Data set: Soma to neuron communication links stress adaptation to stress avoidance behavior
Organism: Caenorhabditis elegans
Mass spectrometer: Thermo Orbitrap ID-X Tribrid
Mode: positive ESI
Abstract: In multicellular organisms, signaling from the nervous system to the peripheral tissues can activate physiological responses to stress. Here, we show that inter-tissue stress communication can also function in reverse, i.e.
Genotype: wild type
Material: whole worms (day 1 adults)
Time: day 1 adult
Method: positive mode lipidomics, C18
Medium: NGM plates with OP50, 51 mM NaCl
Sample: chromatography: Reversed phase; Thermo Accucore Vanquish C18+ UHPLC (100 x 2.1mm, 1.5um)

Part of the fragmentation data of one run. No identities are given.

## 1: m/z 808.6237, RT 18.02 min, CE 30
808.6227 999
776.5967 600
264.1227 97
758.5880 76
777.6011 44
250.1073 38
210.0760 26

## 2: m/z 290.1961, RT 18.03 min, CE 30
169.0859 999
67.2232 280
65.6413 250
93.8947 244

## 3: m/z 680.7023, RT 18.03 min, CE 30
88.1120 999
395.3163 996
381.2997 539
575.5036 356
409.3326 317
551.3312 293
95.0859 292
296.2971 280
495.2690 258
268.2650 253
561.4861 197
250.2538 192
552.3324 168
396.3203 157

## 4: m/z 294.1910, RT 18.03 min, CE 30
138.3728 999
105.2284 962
193.1223 902
173.3478 844
69.1008 811

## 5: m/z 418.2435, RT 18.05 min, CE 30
88.1119 999
102.1276 563
74.0960 366
59.0602 326
130.8806 309
115.0762 308
160.1294 307
279.9972 304

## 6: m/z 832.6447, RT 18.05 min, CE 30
184.0732 999
660.4357 108
692.9099 101
510.8686 90

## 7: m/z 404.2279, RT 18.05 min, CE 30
88.1119 999
155.1721 268
63.9295 246
203.2439 244

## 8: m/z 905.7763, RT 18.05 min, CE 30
680.6537 999
184.0719 502
260.8628 357
265.3186 289

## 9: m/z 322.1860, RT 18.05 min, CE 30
221.9621 999
71.9298 715

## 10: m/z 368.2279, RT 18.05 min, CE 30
113.4041 999
263.6069 968
92.6813 916
121.5452 877
101.4008 854
108.5823 848
71.7508 785

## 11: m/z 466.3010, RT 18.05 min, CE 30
88.1118 999
59.0604 539
63.9964 423
62.0893 412

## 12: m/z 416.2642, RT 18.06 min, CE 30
88.1118 999
102.1274 306
59.0603 294
64.9640 224

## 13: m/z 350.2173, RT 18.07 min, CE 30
276.0480 999
206.5883 971
63.2653 952
53.1369 846
61.9143 788

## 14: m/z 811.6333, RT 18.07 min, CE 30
811.6307 999
779.6084 631
778.6020 324
184.0742 99
761.5936 87
760.6042 78
187.0496 57
123.0128 57
363.2274 57
310.1639 55

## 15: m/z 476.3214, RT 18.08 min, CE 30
88.1118 999
59.0604 729
102.1272 374
75.9382 284
59.9784 271

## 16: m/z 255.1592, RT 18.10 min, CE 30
195.1392 999
246.0332 929

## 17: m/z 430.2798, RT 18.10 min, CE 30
88.1121 999
57.8455 250
355.9108 234
101.3737 231
75.6587 224
56.1050 215

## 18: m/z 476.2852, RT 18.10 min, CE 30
88.1119 999
74.0966 419
59.0604 385
243.1168 371
71.9710 363
280.0404 352

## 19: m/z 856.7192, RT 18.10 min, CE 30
184.0732 999
748.9912 805
341.3636 769
186.1522 722
115.0863 678
353.3220 659

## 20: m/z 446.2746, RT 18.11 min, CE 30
88.1118 999
102.1273 313
133.1767 121
59.0600 105

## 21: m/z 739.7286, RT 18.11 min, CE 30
88.1119 999
368.7503 45
161.7033 44
85.5433 44

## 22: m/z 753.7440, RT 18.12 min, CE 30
102.1273 999
88.1124 121
117.5885 89
109.9515 87

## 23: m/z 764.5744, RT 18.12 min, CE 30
102.1274 999
240.0211 48
389.7206 48
442.1568 44
354.3772 41

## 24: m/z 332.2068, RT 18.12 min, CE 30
88.1120 999
107.5723 390
111.6125 381
120.3292 350

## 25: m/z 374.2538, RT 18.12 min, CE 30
88.1119 999
236.2885 402
58.9089 396
118.0176 387
74.0964 380
201.8498 373
102.1277 366

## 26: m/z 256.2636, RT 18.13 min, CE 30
256.2635 999
154.9337 115
193.1235 111

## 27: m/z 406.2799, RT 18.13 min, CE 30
88.1120 999
102.1273 492
59.0601 481
77.9291 473
54.9035 467
224.0728 439
50.9467 431

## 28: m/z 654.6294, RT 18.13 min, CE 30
637.6290 999
251.2551 946
250.2510 793
268.2617 313
252.2615 306
286.2754 255
239.2558 251
88.1120 228
221.2426 190
592.6064 185
237.2247 174
269.2689 166
82.0523 160

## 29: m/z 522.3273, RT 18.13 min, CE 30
88.1123 999
520.3315 354
102.1274 347
60.9507 319

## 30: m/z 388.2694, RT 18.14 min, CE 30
88.1117 999
59.0603 134
129.9578 114
102.8353 111
65.8346 105
53.7291 101
80.8068 98

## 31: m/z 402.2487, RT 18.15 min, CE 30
88.1120 999
102.1274 513
270.1539 220
262.9852 182

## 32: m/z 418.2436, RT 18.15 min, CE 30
88.1119 999
74.0962 294
265.9105 288
107.1101 273

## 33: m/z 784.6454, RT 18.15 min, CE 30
184.0730 999
405.2719 451
220.7981 451
208.1107 404

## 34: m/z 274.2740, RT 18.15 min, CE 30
274.2734 999
211.1331 161
239.1261 145
88.9264 101
52.9274 95

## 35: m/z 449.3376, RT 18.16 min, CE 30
59.0603 999
88.1118 450
211.0038 181
296.9431 151

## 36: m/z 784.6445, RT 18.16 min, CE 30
184.0736 999
547.2122 383
101.7004 320

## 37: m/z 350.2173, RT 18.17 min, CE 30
105.7618 999
249.4842 935
53.1177 905

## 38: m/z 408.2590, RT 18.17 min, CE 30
186.0772 999
101.0598 816
288.3195 773
52.9094 736
278.7866 723
174.9757 705
58.0396 699
52.9034 690
136.1558 688
77.9012 677
293.1223 670
97.0647 667
71.9156 662
248.8994 660

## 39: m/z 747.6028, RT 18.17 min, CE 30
197.0800 999
198.0842 706
89.0596 455
701.1019 396
123.9167 373
527.3384 348

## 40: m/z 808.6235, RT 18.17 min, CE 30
808.6273 999
184.0741 817
803.4141 342
594.2731 315
333.0203 259

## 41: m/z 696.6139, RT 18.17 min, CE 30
88.1119 999
75.0001 373
395.3123 364
194.2235 358
359.9515 331
522.5733 320

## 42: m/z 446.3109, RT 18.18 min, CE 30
88.1120 999
102.1278 250
286.7514 164

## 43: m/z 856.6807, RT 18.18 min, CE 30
465.1460 999
741.3048 902
476.7912 898
105.8781 894
805.1682 859
172.1378 807

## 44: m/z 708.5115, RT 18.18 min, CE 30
607.3891 999
495.2666 950
551.3305 873
663.4559 380
511.7585 266
242.3005 249
224.1690 223

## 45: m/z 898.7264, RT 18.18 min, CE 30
163.0915 999
141.9684 986
147.9884 980
370.1565 979
231.9270 960
269.9311 942
443.0512 864

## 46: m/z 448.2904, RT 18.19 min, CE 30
88.1119 999
59.0604 147
354.0901 128
100.8465 121
58.4459 114

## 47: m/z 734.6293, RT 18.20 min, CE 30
263.4718 999
391.9745 893
82.2769 822
80.3191 800
625.3543 793
259.3257 766
100.5529 722

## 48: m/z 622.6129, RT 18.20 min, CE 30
622.6152 999
88.1119 914
250.2527 862
337.2751 318
152.9357 300
137.9331 288
567.2693 270
301.1260 268
71.0043 265
237.7665 263

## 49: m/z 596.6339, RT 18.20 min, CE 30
88.1119 999
84.1387 614
91.0692 599
378.4829 595
268.5759 588
130.7889 560

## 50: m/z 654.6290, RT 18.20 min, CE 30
592.6050 999
89.5114 388
279.5126 301
157.9225 300
189.3700 285
115.0209 280

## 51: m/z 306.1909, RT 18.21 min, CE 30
89.2694 999
301.6494 959
255.3683 876
78.9162 842

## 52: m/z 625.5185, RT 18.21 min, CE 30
165.1279 999
88.1119 657
383.3694 648
90.9183 524
594.6250 474
508.4787 466

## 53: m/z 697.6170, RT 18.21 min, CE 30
88.1119 999
283.7801 60
424.3590 55
326.8333 49
250.2531 48
404.0413 47
122.9833 45
650.0143 45

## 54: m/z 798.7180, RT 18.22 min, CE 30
184.0730 999
183.0658 583
181.9609 454
389.9002 400
599.2402 388

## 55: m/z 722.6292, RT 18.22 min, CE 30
396.0469 999
200.9093 985
536.7117 877
628.9395 831

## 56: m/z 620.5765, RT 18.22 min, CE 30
81.0698 999
88.1122 925
95.0855 711
121.1011 667
250.2546 481
149.1335 392
133.1011 355

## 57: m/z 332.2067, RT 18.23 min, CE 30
88.1120 999
54.7652 350

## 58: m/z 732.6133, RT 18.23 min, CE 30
437.3631 999
411.3434 931
89.0597 898
133.0860 864
95.0850 838
433.3320 719
591.5684 672
83.0855 659
445.3351 624
121.1012 622
613.5284 593
184.0728 446
645.3957 430
81.0691 417

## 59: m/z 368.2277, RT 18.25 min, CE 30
88.1122 999
50.0809 765
134.6044 736
330.1484 685

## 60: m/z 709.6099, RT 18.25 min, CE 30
88.1119 999
608.3973 60
250.2535 55
552.3340 50
496.2724 50

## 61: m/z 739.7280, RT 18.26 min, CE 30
88.1119 999

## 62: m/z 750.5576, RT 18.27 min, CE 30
88.1119 999
448.3461 122

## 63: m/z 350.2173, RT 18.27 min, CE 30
56.5871 999
212.3198 991
98.3806 919
281.1142 919
66.8363 895
123.9765 851
145.6641 818

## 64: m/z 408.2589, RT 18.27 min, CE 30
88.1115 999
270.3867 621
99.0439 609
195.1223 594
67.4479 555
61.5450 506
63.2272 497

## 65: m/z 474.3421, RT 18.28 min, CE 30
88.1118 999
59.0602 573
78.8001 190
87.6669 189
262.5386 186
76.7970 181
265.6921 179
53.4358 179
150.0311 173

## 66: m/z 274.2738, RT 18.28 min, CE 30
274.2741 999
211.1336 98
53.3830 86
97.2411 85
61.4715 74
52.4174 73

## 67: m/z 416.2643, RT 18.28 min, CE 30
88.1119 999
119.0852 262
222.8240 193
73.0335 185

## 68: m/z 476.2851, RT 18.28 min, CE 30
88.1120 999
59.0602 631
249.7560 301
102.1275 281
51.9806 277
408.8428 250

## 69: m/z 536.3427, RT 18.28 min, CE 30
88.1119 999
462.3127 813
408.2617 792
122.8412 670

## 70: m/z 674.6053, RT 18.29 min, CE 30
674.6052 999
74.9564 56

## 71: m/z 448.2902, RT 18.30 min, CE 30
88.1116 999
102.1278 230
414.3562 124
226.8045 123

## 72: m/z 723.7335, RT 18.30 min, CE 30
102.1274 999
250.2522 86
334.0219 74
116.5137 67
134.6843 65
223.6614 63

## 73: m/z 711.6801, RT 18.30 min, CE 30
250.2531 999
88.1121 864
238.2526 185
89.1153 165
691.5249 149

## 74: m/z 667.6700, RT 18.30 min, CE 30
250.2524 999
354.3074 598
353.3070 562
632.5611 331
250.0178 270
409.3306 268
314.6661 256
273.8687 237
105.0565 229
95.0857 229
377.9988 226
85.1030 217

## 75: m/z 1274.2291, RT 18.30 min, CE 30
250.2530 999
604.6049 226
238.2540 166
268.2645 133
542.7964 80
616.6053 76

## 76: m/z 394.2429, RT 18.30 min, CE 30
88.1120 999
195.1234 814
93.0076 491
89.0597 478

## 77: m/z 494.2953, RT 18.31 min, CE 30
102.1277 999
111.8524 621
140.8512 550
59.0605 520
162.8321 442

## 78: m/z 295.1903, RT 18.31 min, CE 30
150.3206 999
55.3096 932
280.7553 913
60.2063 865
182.5715 814
262.5291 749

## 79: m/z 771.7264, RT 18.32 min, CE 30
113.0598 999
184.0735 820
118.1226 632
81.0698 544
93.9836 512
726.7213 498
217.0238 470

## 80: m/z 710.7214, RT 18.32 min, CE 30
88.1118 999
250.2520 111
180.3955 76

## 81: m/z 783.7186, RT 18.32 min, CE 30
184.0733 999
132.1380 956
763.6692 463
618.4057 459
257.2778 458
569.1675 445
120.9632 430

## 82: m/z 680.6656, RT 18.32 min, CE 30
161.8868 999
331.1499 964
95.0857 962
250.2529 962

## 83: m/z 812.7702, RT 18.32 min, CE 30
88.1119 999
184.0725 81
97.0077 43

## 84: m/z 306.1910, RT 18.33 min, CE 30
132.9156 999
94.4411 891
70.8788 885
57.1454 875
127.0313 867

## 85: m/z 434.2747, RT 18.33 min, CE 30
88.1119 999
312.8831 307
52.9651 283
149.0225 277
160.8083 231

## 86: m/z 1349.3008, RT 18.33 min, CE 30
544.3800 999
929.8768 878
313.3275 860
260.2714 858
856.2408 827

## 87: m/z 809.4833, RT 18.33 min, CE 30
809.4828 999
509.2018 71
89.9432 56
753.4214 30
565.2679 26
621.3270 21
453.1408 20
184.0731 15
663.2397 14
197.0552 12
147.1160 11
475.8434 11
122.0070 10

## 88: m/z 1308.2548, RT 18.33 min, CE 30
829.8649 999
286.1956 971
1070.6102 948
582.3776 942
600.3610 941
1241.2306 932
1206.6406 908
1025.5956 893
972.9389 888
629.1139 885
308.3798 882
907.4883 879
737.8427 871
515.2646 865

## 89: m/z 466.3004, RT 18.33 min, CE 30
88.1118 999
132.4846 932
50.3815 864
197.6781 817
181.7387 817
348.7385 789
53.3345 604

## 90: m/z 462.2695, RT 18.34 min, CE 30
102.1278 999
88.1120 994
64.2111 367
141.3856 336

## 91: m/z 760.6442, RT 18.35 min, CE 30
133.0858 999
169.8056 587
89.0597 536
412.9726 530
